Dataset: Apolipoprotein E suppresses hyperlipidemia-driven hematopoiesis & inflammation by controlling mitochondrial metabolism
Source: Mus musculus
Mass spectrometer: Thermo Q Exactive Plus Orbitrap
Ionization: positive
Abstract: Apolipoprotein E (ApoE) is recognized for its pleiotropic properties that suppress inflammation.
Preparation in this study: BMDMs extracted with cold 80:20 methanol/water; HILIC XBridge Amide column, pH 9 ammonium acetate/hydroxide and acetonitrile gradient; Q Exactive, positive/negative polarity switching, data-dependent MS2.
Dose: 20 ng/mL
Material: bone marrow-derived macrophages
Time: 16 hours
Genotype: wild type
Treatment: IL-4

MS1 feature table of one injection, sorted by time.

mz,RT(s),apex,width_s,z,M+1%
197.9750,715,7.7e4,18,-,-
195.0253,715,6.6e4,25,-,-
296.0976,716,3.8e5,15,1,11
318.0793,716,1.6e5,13,-,-
278.0871,716,9.7e4,8,-,-
225.1889,716,6.4e4,66,-,-
235.0925,718,3.1e5,12,-,-
150.9404,718,1.5e5,20,-,-
339.0698,718,1.2e5,12,-,-
279.0563,718,7.6e4,7,-,-
340.0610,718,7.6e4,13,-,-
191.0662,720,1.5e6,12,1,6
431.0725,720,8.4e5,12,1,12
453.0545,720,3.2e5,10,-,-
475.0364,720,2.0e5,10,-,-
257.0121,720,1.3e5,10,-,-
214.9692,720,1.3e5,10,-,-
330.0461,720,9.4e4,17,-,-
298.9601,720,8.9e4,22,-,-
497.0187,720,7.6e4,8,-,-
235.0302,722,3.0e5,12,-,-
213.0483,722,1.9e5,12,-,-
318.1294,722,1.7e5,17,-,-
186.9884,722,1.6e5,14,-,-
78.9557,722,1.6e5,42,-,-
340.1116,722,6.5e4,7,-,-
136.9402,723,4.9e5,62,-,-
96.9218,723,4.4e5,42,-,-
112.8957,723,1.6e5,14,-,-
98.9188,723,1.4e5,40,-,-
479.2456,723,7.3e4,13,-,-
420.1069,728,5.4e5,12,1,15
442.0887,728,1.2e5,12,-,-
766.0354,728,7.0e4,14,-,-
708.0787,730,1.1e6,12,1,26
359.1242,730,7.5e5,14,1,18
288.0873,730,3.9e5,15,-,-
430.1615,730,2.2e5,12,-,-
702.0706,730,2.0e5,12,1,24
724.0528,730,1.5e5,12,-,-
276.1190,730,1.4e5,12,-,-
790.0805,730,1.2e5,12,-,-
402.0973,730,1.2e5,12,-,-
390.9885,730,1.1e5,17,-,-
316.0820,730,1.1e5,17,-,-
289.0713,730,8.2e4,14,-,-
123.0593,730,7.8e4,13,-,-
344.1133,730,7.4e4,14,-,-
76.2322,730,7.2e4,7,-,-
347.0247,732,7.3e5,14,1,12
342.0694,732,6.6e5,12,1,12
386.1237,732,2.9e5,14,1,20
153.0634,732,2.4e5,59,-,-
296.1159,732,2.1e5,10,-,-
375.0981,732,2.0e5,12,-,-
308.0640,732,1.5e5,20,-,-
384.9806,732,1.4e5,15,-,-
302.1030,732,1.3e5,10,-,-
124.0524,732,1.0e5,15,-,-
304.0611,732,1.0e5,14,-,-
664.1735,732,9.9e4,8,-,-
457.1612,732,8.9e4,10,-,-
73.9012,732,7.5e4,7,-,-
369.0067,733,6.9e5,14,1,11
204.0865,733,6.1e5,12,1,8
158.1652,733,5.9e5,46,-,-
73.7885,733,2.5e5,12,-,-
422.0358,733,1.8e5,12,-,-
235.0924,733,1.8e5,10,-,-
668.0261,733,1.7e5,13,-,-
186.0761,733,1.5e5,12,-,-
173.0783,733,1.3e5,69,-,-
67.5645,733,1.2e5,7,-,-
282.1182,733,1.1e5,12,-,-
690.0071,733,1.1e5,12,-,-
138.0550,733,1.0e5,14,-,-
84.0573,733,7.7e4,22,-,-
652.0519,735,1.1e6,12,1,19
674.0327,735,3.9e5,13,1,16
646.0437,735,2.2e5,12,-,-
349.1829,735,1.2e5,69,-,-
123.0500,735,1.0e5,12,-,-
271.1036,737,3.1e5,12,-,-
83.0628,737,6.9e4,37,-,-
346.0198,738,3.2e5,12,-,-
217.1047,738,2.2e5,66,-,-
261.1310,738,1.8e5,71,-,-
231.0974,738,1.6e5,13,-,-
186.9884,738,1.1e5,14,-,-
293.0857,738,1.0e5,7,-,-
389.9839,738,7.4e4,10,-,-
206.0274,740,3.1e5,67,1,13
349.0540,740,2.9e5,12,-,-
368.0018,740,1.2e5,14,-,-
371.0358,740,1.1e5,14,-,-
286.9703,740,8.6e4,14,-,-
483.1213,742,4.1e5,10,1,18
505.1031,742,1.6e5,10,-,-
262.1034,742,1.5e5,20,-,-
278.9553,742,1.0e5,15,-,-
187.0041,742,9.7e4,12,-,-
527.0853,742,6.8e4,7,-,-
222.0050,744,9.8e5,66,1,7
142.9481,744,5.9e5,12,-,-
164.9300,744,3.0e5,10,-,-
408.1068,744,2.8e5,10,-,-
183.9744,744,1.7e5,14,-,-
180.9038,744,1.2e5,10,-,-
430.0886,744,1.0e5,9,-,-
292.1139,744,6.7e4,10,-,-
221.0768,745,6.7e5,10,-,-
158.9220,745,1.4e5,14,-,-
265.0407,745,9.1e4,9,-,-
240.0655,745,6.5e4,49,-,-
489.1144,747,3.7e5,10,1,14
64.0175,747,2.7e5,20,-,-
380.1038,747,1.0e5,9,-,-
243.0587,747,7.8e4,9,-,-
124.0241,747,6.7e4,54,-,-
358.1217,749,5.4e5,10,-,-
659.1176,749,2.2e5,9,-,-
262.8973,749,1.4e5,9,-,-
511.0965,749,1.1e5,9,-,-
681.0986,749,1.1e5,7,-,-
222.8790,749,8.7e4,7,-,-
379.0372,749,8.2e4,7,-,-
374.0954,749,8.0e4,10,-,-
336.1399,750,1.4e6,12,-,-
247.1665,750,9.1e5,204,1,12
180.8944,750,7.9e5,9,-,-
637.1354,750,7.8e5,9,1,24
335.0735,750,5.7e5,10,1,11
324.0588,750,4.4e5,10,-,-
395.1952,750,3.7e5,7,-,-
375.0982,750,3.3e5,5,-,-
351.1578,750,3.1e5,9,-,-
246.9235,750,3.0e5,9,-,-
422.1951,750,2.8e5,7,-,-
357.0554,750,2.1e5,9,-,-
257.0418,750,2.0e5,22,-,-
205.9470,750,1.6e5,12,-,-
297.0345,750,1.4e5,9,-,-
196.8683,750,1.3e5,10,-,-
208.0134,750,1.3e5,19,-,-
451.2395,750,1.1e5,10,-,-
757.0826,750,1.1e5,7,-,-
214.0216,750,1.1e5,10,-,-
346.0400,750,1.0e5,7,-,-
127.0727,750,9.3e4,41,-,-
180.1051,750,8.3e4,29,-,-
445.2329,750,8.0e4,7,-,-
310.1678,750,7.8e4,17,-,-
112.0505,750,7.6e4,35,-,-
653.1091,750,7.0e4,9,-,-
262.8879,752,1.7e6,8,-,-
130.0499,752,1.2e6,12,-,-
278.8617,752,7.9e5,8,-,-
170.0811,752,6.7e5,14,-,-
175.1078,752,5.6e5,15,-,-
192.0396,752,4.8e5,14,-,-
190.1074,752,4.2e5,12,-,-
252.1077,752,3.7e5,20,-,-
310.1132,752,3.4e5,14,-,-
284.8699,752,3.1e5,9,-,-
382.8366,752,2.9e5,8,-,-
162.1125,752,2.2e5,24,-,-
301.1869,752,1.9e5,9,-,-
735.1022,752,1.9e5,7,-,-
398.8106,752,1.9e5,7,-,-
300.8436,752,1.8e5,7,-,-
252.1443,752,1.7e5,20,-,-
264.8837,752,1.5e5,7,-,-
219.0974,752,1.4e5,20,-,-
185.9609,752,1.3e5,8,-,-
239.0315,752,1.2e5,10,-,-
234.0972,752,1.2e5,14,-,-
187.0615,752,1.1e5,10,-,-
259.9513,752,1.1e5,8,-,-
146.1175,752,1.0e5,12,-,-
193.1183,752,9.2e4,10,-,-
324.0454,752,7.8e4,19,-,-
204.1231,752,7.8e4,24,-,-
166.9163,752,6.9e4,7,-,-
83.0630,752,6.7e4,17,-,-
281.9331,752,6.6e4,7,-,-
165.1135,752,6.4e4,31,-,-
137.9832,754,1.3e6,9,-,-
252.9771,754,1.1e6,9,-,-
199.9390,754,3.1e5,10,-,-
273.9062,754,3.0e5,7,-,-
224.9916,754,2.6e5,12,-,-
235.9503,754,2.3e5,9,-,-
291.1185,754,2.1e5,9,-,-
144.9344,754,2.0e5,8,-,-
240.9059,754,2.0e5,7,-,-
260.0012,754,1.9e5,10,-,-
153.9571,754,1.9e5,7,-,-
174.8864,754,1.8e5,10,-,-
377.8813,754,1.6e5,7,-,-
294.1546,754,1.6e5,20,-,-
